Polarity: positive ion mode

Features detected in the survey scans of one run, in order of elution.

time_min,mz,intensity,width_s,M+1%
17.65,366.322,2.3e1,5,-
17.66,642.587,4.8e1,10,-
17.66,649.626,4.3e1,3,-
17.66,605.568,4.1e1,9,-
17.66,651.655,3.6e1,4,-
17.66,675.660,3.3e1,6,-
17.66,566.885,2.0e1,4,-
17.66,527.528,2.0e1,4,-
17.66,537.916,1.4e1,4,-
17.66,393.290,1.4e1,4,-
17.66,666.672,5.1e1,4,-
17.66,579.555,4.7e1,14,-
17.66,597.628,4.0e1,4,-
17.66,413.267,3.9e1,8,-
17.66,567.561,3.6e1,2,-
17.66,571.488,3.0e1,8,-
17.66,489.315,2.1e1,6,-
17.66,556.450,1.6e1,5,-
17.66,493.458,1.5e1,3,-
17.67,647.629,4.3e1,5,-
17.67,621.452,1.9e1,4,-
17.68,593.565,5.1e1,5,-
17.68,548.509,5.1e1,13,-
17.68,540.549,5.0e1,12,-
17.68,621.604,4.8e1,14,-
17.68,673.640,2.7e1,7,-
17.68,556.566,2.6e1,5,-
17.68,326.869,1.9e1,8,-
17.68,713.673,1.3e1,5,-
17.68,452.401,1.3e1,5,-
17.69,559.489,4.5e1,7,-
17.69,573.508,3.5e1,5,-
17.69,478.427,1.9e1,6,-
17.69,555.445,1.6e1,4,-
17.70,751.518,2.8e1,5,-
17.70,401.940,2.2e1,6,-
17.70,491.425,1.7e1,9,-
17.71,563.521,4.3e1,6,-
17.71,702.680,3.8e1,10,-
17.71,603.546,3.7e1,5,-
